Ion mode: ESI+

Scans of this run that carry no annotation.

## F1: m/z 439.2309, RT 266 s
95.083  11%; 137.066  9%;
157.120  10%; 159.116  10%;
211.105  9%; 217.142  9%;
312.132  14%; 419.232  9%;
425.242  10%; 436.266  19%;
437.211  19%; 437.250  27%;
437.289  42%; 439.228  100%

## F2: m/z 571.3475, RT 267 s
97.064  10%; 127.072  10%;
133.093  8%; 179.073  9%;
179.107  8%; 201.112  10%;
227.161  13%; 515.301  9%;
521.362  9%; 535.333  10%;
568.314  10%; 569.291  28%;
569.353  13%; 571.344  100%

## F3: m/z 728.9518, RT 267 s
93.066  49%; 119.086  72%;
133.081  95%; 153.094  52%;
191.143  49%; 267.155  49%;
341.177  49%; 503.262  47%;
649.900  52%; 726.347  68%;
726.390  68%; 726.479  77%;
727.395  77%; 728.941  100%

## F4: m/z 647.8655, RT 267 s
90.060  47%; 129.059  45%;
133.084  32%; 199.136  35%;
213.109  34%; 215.129  100%;
259.149  35%; 351.178  34%;
351.215  32%; 436.523  35%;
644.345  43%; 645.333  35%;
645.372  58%; 647.862  51%

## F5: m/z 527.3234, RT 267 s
93.068  30%; 99.041  22%;
157.123  23%; 181.122  24%;
199.130  25%; 207.141  29%;
221.118  24%; 249.184  28%;
342.173  22%; 345.203  30%;
393.090  25%; 473.363  23%;
493.311  22%; 525.296  100%

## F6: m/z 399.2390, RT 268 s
106.085  11%; 125.094  16%;
135.080  14%; 163.119  12%;
171.109  10%; 217.176  10%;
221.123  11%; 227.129  28%;
229.148  14%; 258.005  10%;
368.658  12%; 382.290  19%;
383.246  14%; 399.233  100%

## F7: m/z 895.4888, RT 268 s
215.074  4%; 215.128  5%;
216.129  7%; 259.155  5%;
397.264  4%; 463.141  4%;
471.189  5%; 891.394  5%;
891.432  5%; 891.518  6%;
892.734  6%; 893.488  11%;
893.544  9%; 895.493  100%

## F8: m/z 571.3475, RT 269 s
135.080  12%; 153.090  9%;
173.124  15%; 187.133  10%;
189.113  15%; 215.129  13%;
227.127  14%; 535.323  16%;
551.305  10%; 568.376  9%;
569.260  41%; 569.331  25%;
569.807  12%; 571.346  100%

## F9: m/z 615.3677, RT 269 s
89.058  7%; 95.083  6%;
135.080  7%; 165.127  8%;
187.135  7%; 215.130  13%;
245.142  7%; 597.338  6%;
601.336  6%; 602.352  6%;
612.301  11%; 613.314  11%;
613.346  15%; 615.366  100%

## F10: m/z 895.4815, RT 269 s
133.085  10%; 177.050  11%;
215.133  8%; 261.108  9%;
439.228  17%; 453.253  8%;
523.293  11%; 665.272  8%;
723.694  9%; 891.527  9%;
891.567  13%; 893.443  14%;
893.523  14%; 895.489  100%

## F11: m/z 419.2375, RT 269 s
125.095  9%; 149.059  5%;
153.087  6%; 155.105  6%;
172.106  6%; 178.079  7%;
189.117  7%; 227.127  9%;
229.148  8%; 399.237  11%;
400.242  7%; 401.258  7%;
417.253  9%; 419.240  100%

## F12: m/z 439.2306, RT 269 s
123.078  9%; 137.096  9%;
143.106  8%; 147.118  9%;
165.087  9%; 173.014  10%;
209.114  8%; 295.131  8%;
361.206  9%; 406.269  8%;
436.274  10%; 437.235  12%;
437.279  20%; 439.228  100%

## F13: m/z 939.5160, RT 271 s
139.033  7%; 177.116  6%;
215.128  11%; 293.212  6%;
436.228  8%; 509.235  6%;
520.273  7%; 529.307  7%;
761.340  8%; 816.995  7%;
935.529  11%; 936.495  8%;
937.384  7%; 939.519  100%

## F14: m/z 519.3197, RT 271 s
211.152  11%; 215.128  20%;
216.136  14%; 247.134  11%;
291.186  12%; 293.209  11%;
333.211  13%; 377.180  13%;
485.321  12%; 502.328  19%;
503.336  20%; 517.288  52%;
517.318  62%; 519.327  100%

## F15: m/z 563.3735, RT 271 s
89.057  8%; 213.111  6%;
215.129  9%; 293.211  6%;
387.205  14%; 401.218  12%;
525.274  9%; 543.330  7%;
548.285  6%; 549.808  7%;
560.325  13%; 560.812  6%;
561.341  54%; 563.365  100%

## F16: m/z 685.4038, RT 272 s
89.061  30%; 133.086  39%;
197.115  36%; 215.122  49%;
216.133  31%; 219.132  29%;
239.149  31%; 283.147  41%;
371.165  29%; 587.314  32%;
651.371  30%; 682.385  30%;
682.877  33%; 683.342  100%

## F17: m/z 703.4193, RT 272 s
183.109  12%; 184.070  15%;
215.125  17%; 217.089  11%;
221.112  15%; 223.137  18%;
375.177  12%; 395.186  11%;
452.263  11%; 666.388  11%;
700.868  12%; 701.360  16%;
701.393  22%; 703.425  100%

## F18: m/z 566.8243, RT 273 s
97.102  17%; 125.097  16%;
161.133  13%; 177.112  20%;
215.131  100%; 219.142  13%;
293.212  17%; 349.170  14%;
420.225  13%; 549.307  24%;
563.364  65%; 564.260  15%;
564.366  54%; 565.293  37%

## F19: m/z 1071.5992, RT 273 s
215.125  18%; 301.192  4%;
303.180  4%; 477.223  5%;
519.331  4%; 551.278  4%;
561.311  4%; 669.281  4%;
1067.544  4%; 1067.639  21%;
1069.297  5%; 1069.529  7%;
1069.628  4%; 1071.598  100%

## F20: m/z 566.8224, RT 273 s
121.074  12%; 125.096  14%;
199.131  13%; 215.128  100%;
406.194  12%; 540.294  16%;
549.310  22%; 549.807  18%;
551.317  13%; 563.372  53%;
564.321  32%; 564.362  41%;
565.262  13%; 565.318  41%

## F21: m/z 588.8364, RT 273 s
97.100  20%; 125.096  35%;
141.089  22%; 171.097  26%;
215.126  100%; 259.157  32%;
496.276  23%; 555.346  23%;
571.317  30%; 573.355  25%;
585.285  21%; 585.326  31%;
587.292  26%; 588.832  20%

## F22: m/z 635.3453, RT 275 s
89.059  17%; 125.094  14%;
133.088  19%; 215.127  80%;
227.126  14%; 265.160  12%;
530.301  11%; 601.306  10%;
615.346  10%; 632.332  48%;
632.852  27%; 633.276  12%;
633.373  32%; 635.346  100%

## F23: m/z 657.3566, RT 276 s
125.095  9%; 189.112  8%;
197.121  10%; 215.128  50%;
259.154  8%; 329.199  7%;
355.250  8%; 637.349  7%;
646.866  8%; 654.350  24%;
654.876  32%; 655.265  11%;
655.372  37%; 657.359  100%

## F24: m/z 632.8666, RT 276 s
89.057  16%; 101.059  13%;
125.094  16%; 133.087  16%;
172.106  14%; 215.127  100%;
216.131  13%; 227.126  17%;
304.193  15%; 375.222  11%;
563.297  11%; 629.365  15%;
630.354  17%; 631.352  27%

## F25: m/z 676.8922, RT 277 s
89.059  39%; 109.066  28%;
121.075  26%; 125.095  28%;
171.106  21%; 215.130  100%;
216.129  24%; 259.148  31%;
666.400  22%; 673.383  35%;
674.385  41%; 674.911  29%;
675.377  22%; 676.882  32%

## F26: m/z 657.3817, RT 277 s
89.055  11%; 171.138  13%;
177.112  14%; 197.115  10%;
215.127  100%; 216.132  12%;
259.156  17%; 522.197  9%;
638.369  14%; 639.393  10%;
654.345  26%; 654.882  14%;
655.364  30%; 655.856  14%

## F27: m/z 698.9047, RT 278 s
89.058  11%; 121.072  13%;
125.096  28%; 133.087  20%;
137.098  14%; 215.129  100%;
216.130  16%; 245.131  16%;
333.192  12%; 696.374  17%;
696.396  16%; 696.441  24%;
697.371  24%; 698.906  24%

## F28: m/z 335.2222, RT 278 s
97.065  3%; 187.113  4%;
191.162  3%; 223.142  3%;
224.101  5%; 233.160  3%;
271.205  4%; 299.205  5%;
317.172  3%; 317.208  4%;
319.225  6%; 333.163  7%;
333.201  10%; 335.219  100%

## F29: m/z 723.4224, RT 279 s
89.059  17%; 121.074  16%;
137.095  14%; 171.138  14%;
184.067  18%; 210.134  12%;
215.127  100%; 216.131  15%;
227.130  12%; 259.120  12%;
347.201  17%; 720.396  27%;
720.913  42%; 721.416  38%

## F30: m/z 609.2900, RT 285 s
133.085  9%; 149.058  9%;
209.077  12%; 245.136  10%;
299.126  10%; 311.137  9%;
423.198  9%; 605.831  11%;
606.326  13%; 606.405  17%;
607.301  18%; 607.341  15%;
607.387  20%; 609.293  100%

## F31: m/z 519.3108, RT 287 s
133.094  5%; 147.116  8%;
177.018  7%; 209.117  5%;
237.149  5%; 361.231  5%;
499.275  5%; 500.325  5%;
503.284  6%; 503.309  6%;
517.279  24%; 517.331  42%;
517.775  7%; 519.318  100%

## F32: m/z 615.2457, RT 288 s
167.102  21%; 171.136  35%;
215.126  20%; 227.126  24%;
245.142  46%; 261.045  31%;
337.195  21%; 387.243  20%;
415.223  29%; 599.323  20%;
612.298  26%; 612.343  63%;
613.339  100%; 615.251  40%

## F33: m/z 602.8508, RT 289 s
89.059  49%; 117.089  37%;
125.093  49%; 171.135  80%;
189.115  40%; 199.136  54%;
215.127  48%; 393.220  35%;
401.227  36%; 585.311  34%;
585.372  35%; 599.393  33%;
601.327  100%; 602.846  34%

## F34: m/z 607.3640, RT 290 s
133.082  16%; 169.122  10%;
215.128  16%; 323.217  10%;
408.252  10%; 592.349  11%;
604.314  15%; 604.369  12%;
604.833  10%; 604.862  11%;
605.325  60%; 605.423  20%;
605.845  21%; 607.368  100%

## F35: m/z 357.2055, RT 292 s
97.064  13%; 104.071  10%;
161.099  21%; 165.124  9%;
167.142  14%; 173.947  9%;
197.101  10%; 212.089  10%;
233.079  9%; 236.103  10%;
291.129  9%; 339.234  19%;
341.061  17%; 357.208  100%

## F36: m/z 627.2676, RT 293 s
125.098  8%; 151.111  9%;
207.134  13%; 227.126  25%;
439.160  13%; 440.175  8%;
453.174  12%; 457.171  9%;
611.379  8%; 624.034  56%;
624.316  9%; 625.323  23%;
625.363  12%; 627.267  100%

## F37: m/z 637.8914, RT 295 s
187.098  18%; 199.134  22%;
215.128  35%; 227.129  28%;
233.076  21%; 239.159  19%;
451.158  18%; 634.360  23%;
634.864  21%; 635.374  82%;
635.435  100%; 636.329  20%;
636.346  23%; 636.384  35%

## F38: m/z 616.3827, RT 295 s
227.130  47%; 245.937  69%;
248.915  50%; 274.933  52%;
393.972  51%; 395.961  46%;
411.984  61%; 413.219  55%;
455.990  97%; 475.994  51%;
477.989  70%; 540.002  54%;
558.011  61%; 613.333  100%

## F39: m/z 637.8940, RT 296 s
141.092  21%; 161.094  21%;
167.103  19%; 193.122  25%;
195.144  23%; 215.131  25%;
223.140  17%; 227.129  23%;
323.258  17%; 451.159  19%;
635.289  32%; 635.347  56%;
635.431  100%; 636.370  29%

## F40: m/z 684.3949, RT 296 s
89.060  14%; 183.101  13%;
199.133  15%; 208.102  11%;
215.130  21%; 227.134  16%;
231.166  10%; 322.246  12%;
415.226  11%; 493.255  13%;
656.784  10%; 681.348  50%;
682.351  70%; 684.397  100%

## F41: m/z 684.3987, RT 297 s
89.062  16%; 133.084  27%;
169.087  16%; 199.131  22%;
215.125  22%; 493.272  17%;
622.860  20%; 665.336  17%;
681.339  100%; 681.446  23%;
681.887  24%; 682.347  30%;
682.391  27%; 684.402  85%

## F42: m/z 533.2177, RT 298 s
125.097  23%; 127.077  18%;
133.088  18%; 167.066  16%;
174.100  16%; 184.076  15%;
203.050  17%; 222.125  20%;
234.105  16%; 513.315  17%;
530.343  30%; 531.286  53%;
531.344  59%; 533.220  100%

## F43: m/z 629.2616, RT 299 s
125.092  11%; 133.085  9%;
225.021  16%; 227.129  17%;
243.032  25%; 261.044  48%;
387.244  19%; 388.240  12%;
441.159  14%; 626.320  15%;
626.368  16%; 627.335  16%;
627.371  16%; 629.260  100%

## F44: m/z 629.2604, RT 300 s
215.129  19%; 216.131  15%;
227.129  39%; 243.028  15%;
261.043  49%; 387.233  16%;
469.174  16%; 625.842  13%;
626.318  29%; 626.858  14%;
627.258  17%; 627.353  44%;
627.386  25%; 629.267  100%

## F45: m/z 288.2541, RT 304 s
88.073  40%; 99.113  2%;
106.060  3%; 106.085  95%;
107.088  6%; 113.060  3%;
173.114  2%; 205.193  4%;
227.171  4%; 227.200  43%;
228.207  6%; 244.135  3%;
270.240  3%; 288.255  100%

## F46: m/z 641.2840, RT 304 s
121.097  10%; 199.134  15%;
213.115  11%; 213.134  10%;
227.061  45%; 227.126  30%;
245.069  12%; 453.178  25%;
454.183  10%; 471.186  16%;
625.366  9%; 638.342  10%;
639.349  26%; 641.284  100%

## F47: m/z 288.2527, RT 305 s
88.073  40%; 88.116  8%;
89.078  6%; 106.083  100%;
107.088  9%; 109.101  8%;
153.068  6%; 207.037  6%;
218.065  8%; 227.202  34%;
266.193  7%; 268.127  8%;
273.191  6%; 288.250  90%

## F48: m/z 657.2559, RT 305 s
117.092  24%; 165.089  22%;
215.125  22%; 225.023  25%;
227.127  64%; 243.032  20%;
261.047  28%; 317.069  20%;
413.134  25%; 469.157  46%;
654.372  33%; 655.341  41%;
655.395  32%; 657.259  100%

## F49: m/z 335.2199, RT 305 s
84.051  6%; 111.081  5%;
143.106  5%; 148.987  5%;
155.123  7%; 191.144  5%;
199.064  5%; 275.152  6%;
294.234  5%; 314.665  7%;
315.212  6%; 317.217  7%;
333.204  6%; 335.219  100%

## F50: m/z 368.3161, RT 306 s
88.073  30%; 106.087  83%;
109.097  13%; 125.062  12%;
135.083  17%; 179.108  19%;
193.094  12%; 252.198  13%;
317.171  12%; 349.268  15%;
350.298  11%; 358.212  12%;
366.227  12%; 368.313  100%

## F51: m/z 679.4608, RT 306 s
135.118  10%; 184.074  9%;
199.128  12%; 215.127  10%;
453.245  11%; 471.256  11%;
647.403  8%; 663.411  9%;
676.385  18%; 676.880  16%;
677.280  8%; 677.394  32%;
677.446  19%; 679.455  100%

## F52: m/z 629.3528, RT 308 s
171.101  18%; 199.136  36%;
227.130  36%; 299.147  27%;
387.236  33%; 441.247  23%;
469.242  48%; 470.258  35%;
611.348  29%; 612.345  43%;
626.325  100%; 627.258  26%;
627.349  57%; 629.362  61%

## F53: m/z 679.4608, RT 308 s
131.088  8%; 133.085  17%;
184.072  17%; 233.070  8%;
321.242  15%; 323.170  8%;
453.245  9%; 675.865  8%;
676.378  22%; 676.458  9%;
676.899  16%; 677.386  17%;
677.432  14%; 679.459  100%

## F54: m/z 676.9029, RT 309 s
184.072  25%; 199.135  36%;
215.126  100%; 217.093  25%;
220.072  24%; 257.121  30%;
275.197  25%; 348.206  28%;
673.356  28%; 673.878  57%;
674.347  35%; 674.391  66%;
674.919  41%; 675.379  96%

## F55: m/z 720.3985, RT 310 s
171.100  22%; 184.075  41%;
199.134  22%; 215.091  22%;
215.126  100%; 259.158  19%;
323.268  18%; 713.401  20%;
717.382  30%; 717.425  43%;
717.928  41%; 718.382  23%;
718.429  25%; 718.496  22%

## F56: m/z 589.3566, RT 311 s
143.108  27%; 227.128  60%;
245.133  34%; 383.245  37%;
387.235  43%; 388.244  25%;
401.251  71%; 415.231  46%;
429.244  31%; 553.330  29%;
571.357  66%; 572.344  30%;
586.322  33%; 587.353  100%

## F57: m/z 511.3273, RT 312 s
99.043  9%; 141.089  8%;
183.102  9%; 183.173  8%;
195.125  8%; 215.152  9%;
264.135  10%; 374.226  9%;
477.329  14%; 494.327  9%;
495.330  10%; 509.266  8%;
509.320  14%; 511.325  100%

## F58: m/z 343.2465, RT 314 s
97.099  14%; 125.092  12%;
139.111  11%; 144.958  16%;
165.127  13%; 199.133  12%;
229.031  12%; 247.239  12%;
251.148  16%; 325.254  12%;
341.112  12%; 341.275  16%;
341.694  11%; 343.250  100%

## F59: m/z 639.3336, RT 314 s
189.119  9%; 199.136  17%;
211.097  9%; 215.128  11%;
323.261  14%; 437.210  10%;
451.271  9%; 636.347  12%;
636.380  16%; 636.431  10%;
636.886  13%; 637.326  18%;
637.372  17%; 639.340  100%

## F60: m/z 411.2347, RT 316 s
107.084  6%; 145.125  6%;
153.091  6%; 157.103  8%;
173.105  6%; 183.104  6%;
203.115  6%; 253.069  9%;
291.183  8%; 321.176  6%;
334.191  7%; 391.290  7%;
394.279  14%; 411.232  100%

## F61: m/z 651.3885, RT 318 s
165.093  10%; 177.109  11%;
215.124  12%; 229.143  8%;
295.226  8%; 323.266  9%;
324.256  8%; 463.280  15%;
648.867  10%; 649.312  10%;
649.369  27%; 649.439  16%;
649.866  10%; 651.385  100%

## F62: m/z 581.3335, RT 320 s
89.064  11%; 99.039  12%;
119.085  13%; 123.041  20%;
151.075  11%; 171.101  12%;
249.180  10%; 393.225  18%;
409.218  16%; 429.716  10%;
578.333  22%; 578.382  20%;
579.326  28%; 581.328  100%

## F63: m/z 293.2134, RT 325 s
81.069  6%; 83.050  6%;
98.069  5%; 109.102  5%;
139.058  4%; 145.102  6%;
153.124  5%; 223.132  9%;
230.154  5%; 247.172  9%;
277.203  5%; 291.196  7%;
291.243  5%; 293.210  100%

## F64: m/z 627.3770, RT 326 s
143.110  21%; 171.100  28%;
215.126  18%; 227.129  46%;
415.234  48%; 439.269  47%;
542.025  18%; 609.364  29%;
624.035  100%; 624.343  97%;
624.833  18%; 625.033  21%;
625.352  75%; 627.371  32%

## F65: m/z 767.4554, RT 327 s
151.114  12%; 199.133  13%;
207.095  13%; 215.126  30%;
239.170  15%; 415.231  13%;
437.219  23%; 511.332  22%;
579.347  13%; 763.910  11%;
764.453  23%; 765.436  34%;
765.502  19%; 767.446  100%

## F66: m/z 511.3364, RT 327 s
99.042  5%; 125.100  4%;
131.087  4%; 135.115  5%;
217.110  7%; 265.147  5%;
279.234  6%; 295.230  6%;
476.306  5%; 508.355  8%;
509.260  6%; 509.303  21%;
509.342  14%; 511.336  100%

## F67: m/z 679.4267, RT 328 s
121.101  28%; 125.094  34%;
133.088  30%; 167.110  47%;
171.098  28%; 195.098  30%;
215.136  30%; 241.153  30%;
265.179  32%; 371.163  30%;
675.877  30%; 676.341  31%;
676.408  100%; 677.406  81%

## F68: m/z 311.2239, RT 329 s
99.078  17%; 107.090  5%;
135.105  5%; 179.100  5%;
210.148  6%; 211.140  9%;
263.100  5%; 275.203  6%;
287.146  5%; 293.210  100%;
294.220  19%; 299.156  5%;
301.703  6%; 309.161  6%

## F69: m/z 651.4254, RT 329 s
95.085  16%; 109.098  16%;
133.091  18%; 215.125  24%;
333.198  16%; 492.055  16%;
533.333  13%; 573.277  13%;
648.335  22%; 648.387  22%;
648.434  13%; 648.911  15%;
649.403  48%; 651.417  100%

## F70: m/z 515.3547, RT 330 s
111.079  2%; 123.079  2%;
159.119  2%; 183.117  2%;
207.131  3%; 209.118  4%;
251.124  2%; 283.160  3%;
293.209  3%; 305.248  3%;
482.283  2%; 513.286  3%;
513.340  15%; 515.356  100%

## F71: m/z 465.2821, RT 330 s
143.086  8%; 157.100  11%;
159.123  8%; 184.077  13%;
191.069  11%; 195.100  8%;
207.101  8%; 251.121  9%;
325.293  11%; 369.299  8%;
460.213  8%; 463.261  16%;
463.341  12%; 465.281  100%

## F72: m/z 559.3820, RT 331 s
95.048  2%; 181.128  2%;
193.157  2%; 205.123  2%;
277.218  3%; 356.196  2%;
361.151  2%; 378.192  2%;
385.220  2%; 541.378  2%;
556.352  4%; 557.310  7%;
557.364  15%; 559.381  100%

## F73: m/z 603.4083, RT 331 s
109.100  4%; 217.128  3%;
227.128  6%; 233.070  4%;
321.248  4%; 397.221  6%;
415.231  7%; 425.347  5%;
585.331  7%; 600.344  10%;
600.407  6%; 601.380  26%;
601.853  4%; 603.408  100%

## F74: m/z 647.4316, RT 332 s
101.064  6%; 177.164  8%;
203.109  8%; 227.132  6%;
259.168  15%; 260.172  7%;
264.117  7%; 287.154  7%;
455.235  6%; 609.411  6%;
644.350  8%; 644.408  12%;
645.401  35%; 647.430  100%

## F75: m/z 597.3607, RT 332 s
95.083  11%; 171.135  11%;
227.129  12%; 251.124  11%;
261.043  10%; 275.123  12%;
293.207  10%; 326.274  10%;
491.291  13%; 571.234  10%;
594.356  19%; 595.255  13%;
595.342  52%; 597.358  100%

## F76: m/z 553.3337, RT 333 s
89.059  13%; 107.083  16%;
133.081  11%; 237.141  12%;
288.328  11%; 325.274  11%;
335.200  13%; 347.209  12%;
365.216  15%; 401.212  11%;
535.324  17%; 551.272  20%;
551.325  32%; 553.331  100%

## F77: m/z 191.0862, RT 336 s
99.078  9%; 109.093  5%;
121.094  7%; 133.091  5%;
135.041  5%; 135.117  11%;
165.055  5%; 175.012  11%;
189.044  6%; 189.074  8%;
191.086  100%

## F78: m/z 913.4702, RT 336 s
75.043  12%; 145.089  16%;
158.053  12%; 293.242  13%;
409.245  12%; 511.258  12%;
553.307  14%; 583.332  15%;
749.904  14%; 892.518  12%;
909.554  18%; 910.471  15%;
911.511  28%; 913.480  100%

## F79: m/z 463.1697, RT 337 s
133.086  11%; 215.152  9%;
239.035  10%; 319.234  10%;
365.146  9%; 427.290  13%;
435.148  13%; 440.154  100%;
442.195  16%; 447.293  14%;
458.164  59%; 459.184  22%;
461.249  15%; 461.284  29%

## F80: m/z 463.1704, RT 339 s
173.099  13%; 381.111  14%;
397.111  20%; 400.126  16%;
417.133  21%; 422.138  16%;
435.122  14%; 435.151  32%;
440.152  100%; 443.350  17%;
456.177  15%; 458.163  59%;
459.169  26%; 461.285  15%

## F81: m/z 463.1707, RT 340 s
133.087  13%; 385.294  14%;
399.134  19%; 417.135  17%;
422.142  14%; 435.150  16%;
440.154  100%; 441.167  18%;
442.200  10%; 445.340  11%;
458.164  63%; 459.170  10%;
460.167  15%; 461.288  26%

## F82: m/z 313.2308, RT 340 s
161.135  8%; 213.024  9%;
235.106  11%; 237.219  11%;
242.084  9%; 254.036  10%;
257.200  9%; 275.057  10%;
275.217  8%; 283.148  11%;
284.173  13%; 293.223  19%;
304.166  9%; 313.233  100%

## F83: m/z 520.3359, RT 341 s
83.929  6%; 119.084  10%;
125.002  9%; 184.073  100%;
205.123  8%; 245.194  6%;
307.264  14%; 342.104  6%;
514.274  7%; 517.323  23%;
517.378  23%; 517.817  18%;
518.315  19%; 520.332  48%

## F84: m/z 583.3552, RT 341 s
89.059  19%; 133.083  22%;
145.082  18%; 177.115  25%;
221.146  19%; 307.263  47%;
461.242  18%; 505.282  20%;
527.334  23%; 580.360  69%;
581.268  29%; 581.345  75%;
581.835  26%; 583.360  100%

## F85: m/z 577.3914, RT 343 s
89.057  6%; 101.056  5%;
109.103  4%; 119.084  3%;
177.109  7%; 215.129  3%;
275.128  7%; 307.262  11%;
309.183  3%; 443.294  3%;
559.298  3%; 574.305  4%;
575.294  10%; 577.391  100%

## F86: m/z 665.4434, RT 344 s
149.130  19%; 215.130  16%;
269.154  14%; 293.211  13%;
307.270  37%; 321.241  16%;
493.270  17%; 543.386  17%;
651.419  24%; 662.393  21%;
663.329  100%; 663.423  29%;
663.469  21%; 665.441  97%

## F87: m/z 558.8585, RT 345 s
89.059  46%; 131.076  43%;
171.104  43%; 245.220  55%;
263.237  43%; 275.126  58%;
307.263  60%; 308.267  43%;
309.280  50%; 345.198  57%;
518.183  75%; 556.336  43%;
556.368  45%; 557.335  100%

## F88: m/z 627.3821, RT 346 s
88.075  14%; 89.057  13%;
133.082  12%; 307.266  24%;
316.285  100%; 317.286  12%;
560.024  13%; 622.026  13%;
624.035  71%; 624.379  12%;
625.037  11%; 625.362  32%;
625.869  16%; 627.382  92%

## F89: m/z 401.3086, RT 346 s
93.069  9%; 115.959  9%;
116.109  10%; 175.105  8%;
189.138  9%; 191.099  8%;
227.068  14%; 261.041  9%;
261.187  9%; 289.957  9%;
341.265  11%; 367.000  11%;
376.998  14%; 401.306  100%

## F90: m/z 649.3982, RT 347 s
93.068  24%; 133.084  14%;
151.111  14%; 163.114  15%;
259.179  14%; 307.262  84%;
341.193  17%; 629.898  21%;
633.410  20%; 646.405  48%;
646.879  16%; 647.374  79%;
647.896  14%; 649.395  100%

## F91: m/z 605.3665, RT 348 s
89.057  18%; 101.059  18%;
133.084  34%; 133.098  21%;
307.262  40%; 308.267  29%;
585.372  15%; 585.877  16%;
602.361  52%; 602.864  27%;
603.312  17%; 603.399  48%;
603.856  15%; 605.362  100%
